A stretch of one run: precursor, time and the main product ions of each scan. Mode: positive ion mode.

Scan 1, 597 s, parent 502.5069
strong (>30%): 500.5256 502.4994
medium (5-30%): 165.0920 179.0683 189.0473 229.1915 239.1288 245.1182 293.0779 317.2015 319.2181 361.2402 415.3819 443.3155 458.3158 459.2750 471.4426 472.2424 487.2732 499.3707 500.2556 500.3289

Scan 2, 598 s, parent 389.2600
strong (>30%): 95.0828 103.0143 109.1054 166.0838 179.0736 184.8917 213.1542 248.1062 251.0934 259.1263 265.8170 287.1691 303.2503 318.2126 327.6870 331.1911 331.2455 333.2315 334.2734 373.1467 387.1354 387.2323

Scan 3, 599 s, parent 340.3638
strong (>30%): 102.0915 109.0990 115.0722 116.1068 123.0808 124.0499 128.1082 132.9812 144.1401 147.1087 158.1522 172.1701 200.2005 223.2015 228.2249 242.1664 256.2663 270.2722 287.2529 296.1759 322.3447 338.3351

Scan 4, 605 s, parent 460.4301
strong (>30%): 109.1034 134.9826 149.1291 169.0569 191.0059 193.0789 226.9523 249.1136 303.1290 313.2650 361.2667 373.3429 373.3813 393.2213 399.3521 401.2862 403.1899 419.3586 443.1804 443.3440 458.3883 458.4608

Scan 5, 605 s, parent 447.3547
strong (>30%): 149.0238 359.2570 377.2139 403.3240 445.2523 445.3276 445.3713
medium (5-30%): 77.1002 123.0921 178.9937 181.0848 240.1178 263.1951 305.1352 329.1948 332.2206 343.1302 344.2076 374.2009 375.2258 377.2487 445.1739

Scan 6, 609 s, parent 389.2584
strong (>30%): 103.9575 107.0814 118.9342 121.1037 123.0410 133.1027 184.9750 187.1251 193.0936 245.1486 263.1555 283.1452 289.1311 305.1447 333.2434 342.2228 343.1107 345.2301 373.1687 387.2337 387.2858 387.3262

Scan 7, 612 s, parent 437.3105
strong (>30%): 112.9994 169.0261 177.1028 179.1455 294.2818 435.2688 435.3055
medium (5-30%): 54.9059 109.1012 114.0010 119.0865 121.0733 193.0901 221.8717 247.1321 250.0694 277.1497 310.1936 345.2495 374.3741 434.4167 435.1887

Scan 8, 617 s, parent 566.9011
strong (>30%): 226.9512 282.3182
medium (5-30%): 123.1207 125.1007 125.8855 158.9643 198.1266 199.1281 264.2678 285.1217 324.2263 336.1387 349.2436 361.2057 478.5166 497.2346 521.5895 563.3873 564.3347 564.3785 564.6196 565.3734

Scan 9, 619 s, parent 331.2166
strong (>30%): 119.0867 125.0253 135.0946 146.0585 233.0952 233.1165 237.1082 248.1692 248.2069 263.1147 263.1760 274.1630 275.1129 316.1819
medium (5-30%): 136.0749 213.0237

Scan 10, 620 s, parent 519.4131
strong (>30%): 123.0789 169.0855 193.0872 237.1458 299.0539 310.0186 319.2253 337.1764 374.6748 419.3220 429.3524 451.2585 452.2646 464.5237 484.4876 502.4550 516.4419 517.2740 517.3501 517.3914 517.4216 517.4442

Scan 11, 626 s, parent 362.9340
strong (>30%): 158.9632 226.9487 251.0900 303.1614 361.1811 361.2337 361.2693
medium (5-30%): 123.0434 137.0631 183.0827 204.1502 207.0668 207.0983 249.1007 266.1900 277.1760 291.1115 310.2740 315.1132 346.2411 360.1965 361.1131

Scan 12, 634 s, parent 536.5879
strong (>30%): 133.0411 150.0858 167.0341 188.9788 231.0029 233.1100 249.1103 268.2933 268.7649 282.3160 284.2905 285.2955 335.8836 445.2860 464.2960 478.5323 492.5543 510.3237 533.3563 533.4223 533.5392 534.3901

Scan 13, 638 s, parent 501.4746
strong (>30%): 158.9634 226.9505 303.2284 498.5775 499.3412
medium (5-30%): 123.1204 228.9557 232.9756 233.0394 245.0426 263.1651 303.1729 323.1620 359.2896 378.8572 426.2980 447.3450 485.3885 487.3940 494.0166 499.2489 499.4475

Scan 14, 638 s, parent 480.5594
strong (>30%): 109.1002 121.1014 152.1110 153.0624 156.9659 187.9454 200.2006 223.0929 227.2454 254.1198 254.2852 257.2609 261.1060 268.3075 284.2916 432.2857 447.3281 449.2431 450.0347 464.5231 477.2966 478.2953

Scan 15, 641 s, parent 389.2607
strong (>30%): 108.9740 109.0634 123.0452 178.9887 185.1128 191.0742 209.0816 209.1190 235.1312 261.1508 275.1443 276.8671 288.1434 291.1624 292.8143 295.2101 317.1753 317.2122 331.1955 371.1984 387.1797 387.2353

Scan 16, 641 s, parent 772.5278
strong (>30%): 158.9642 226.9508 362.9254 430.9169 477.3153 494.5639
medium (5-30%): 227.9573 280.1620 294.9380 429.1214 431.9502 478.3136 480.3237 586.5772 687.5197 769.5436 769.5863 769.6383 769.6488 769.6832 770.5671 770.6631

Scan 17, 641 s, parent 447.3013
strong (>30%): 115.0826 121.0597 137.0976 158.9641 178.9929 214.1511 235.1282 273.1473 277.1818 293.1720 309.1696 335.1677 387.1826 389.2238 401.3040 429.2852 444.3860 444.4992 445.2796 445.3257 445.3490 445.3618

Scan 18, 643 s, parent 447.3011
strong (>30%): 48.0785 134.0667 211.1333 231.1144 260.1071 288.1170 337.1866 356.1320 374.2849 386.2775 419.1295 429.2585 431.2974 445.2382 445.2751 445.3621
medium (5-30%): 124.9382 275.1087 317.1654 319.1464 359.2902 445.2049

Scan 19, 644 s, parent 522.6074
strong (>30%): 520.5816
medium (5-30%): 145.1073 181.0767 228.2253 242.9479 254.2836 270.3166 279.1281 279.1846 282.2802 306.1337 326.9488 373.4581 393.2290 411.4200 436.4809 454.2725 464.5276 492.2547 493.6688 506.5178 519.3791

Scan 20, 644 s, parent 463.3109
strong (>30%): 125.1030 158.9630 181.0874 186.0544 215.0850 235.1322 242.2830 273.1682 279.1347 279.1713 293.0846 307.1847 316.1813 319.2429 347.2605 403.2786 404.2895 405.2322 460.4571 461.2771 461.3248 461.3566

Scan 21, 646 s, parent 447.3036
strong (>30%): 90.9776 137.0607 158.9673 174.0093 178.9887 188.9820 237.1137 259.0201 276.1431 307.1895 313.2539 333.2113 335.1897 337.1539 361.2662 389.2336 393.2602 399.2505 401.2375 445.2827 445.3307 445.3602

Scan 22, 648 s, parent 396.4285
strong (>30%): 172.1684
medium (5-30%): 97.0981 98.1108 119.0865 123.0767 134.1016 173.1718 180.8706 186.1814 187.1992 188.9816 193.1993 215.0647 217.1215 226.9463 279.1947 281.1369 299.1984 311.1936 359.2608 379.4089 394.2244

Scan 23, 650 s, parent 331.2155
strong (>30%): 95.0847 123.0766 152.1507 219.1349 240.2719 273.1550 328.6532 329.1910

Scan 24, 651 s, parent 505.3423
strong (>30%): 503.2849 503.3163 503.4073 505.3358
medium (5-30%): 247.1971 251.1299 256.2596 268.2684 284.3034 289.2055 301.1629 349.2838 433.2878 441.3916 445.3561 454.2245 457.4072 459.4057 464.5434 502.3980 503.3506 503.4647

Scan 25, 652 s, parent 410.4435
strong (>30%): 94.9059 103.0119 109.0282 120.0829 123.0387 158.1621 159.1520 200.1963 201.2040 202.9741 209.0674 226.0289 233.0759 260.1035 264.1638 280.1557 294.2434 305.2037 321.2900 351.2767 408.2357 408.3926

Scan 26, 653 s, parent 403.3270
strong (>30%): 123.0428 125.1134 203.1182 208.1355 221.1092 224.1501 228.0856 237.1126 237.1402 239.0812 272.2430 273.1666 287.1386 289.1404 307.1113 310.3110 331.2225 343.8289 361.3023 387.2584 401.2438 401.3027

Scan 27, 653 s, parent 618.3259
strong (>30%): 315.0573 333.0668 521.2216 523.2207
medium (5-30%): 316.0567 317.0523 335.0649 522.2256 524.2289 577.2856 615.5257 616.5305
weak (<5%): 334.0676 336.0702 449.2534 481.2701 483.2740 505.2044 578.2878 579.2811 580.2868 615.5840

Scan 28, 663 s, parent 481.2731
strong (>30%): 97.0999 125.0205 212.1004 219.0611 239.1377 255.2733 256.2696 277.1031 293.2172 301.0702 307.1615 347.1897 363.2094 387.4600 407.2117 414.2747 439.8550 447.9059 449.2414 451.2538 478.4948 479.2805

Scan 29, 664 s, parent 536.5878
strong (>30%): 181.0763 225.1144 240.2745 254.2828 268.3012 284.2832 296.3402 322.2578 344.2953 358.2797 391.2415 402.3141 427.2977 433.3710 454.8444 463.4891 466.2785 475.4385 492.5493 493.2698 496.2625 497.2917

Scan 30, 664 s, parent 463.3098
strong (>30%): 461.2878 463.3038
medium (5-30%): 195.1707 215.0700 247.1326 267.0846 291.0907 291.1213 293.1113 293.2339 309.2017 335.1830 348.1913 367.3363 377.3289 401.2230 405.3058 415.3647 443.2840 443.3259 461.3247 461.3683

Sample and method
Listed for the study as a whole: Acropora, Porites
Instrument: maXis
Preparation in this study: Tissue discs extracted in 70% methanol/30% water; Bruker maXis qTOF, water-acetonitrile gradient with 0.1% formic acid, 0.5 ml/min, positive mode data-dependent MS/MS.
Extract: 70% methanol
Method: maXis qTOF positive mode
Setting: Vostok island
Material: coral or algae tissue disc
Transect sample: A
Data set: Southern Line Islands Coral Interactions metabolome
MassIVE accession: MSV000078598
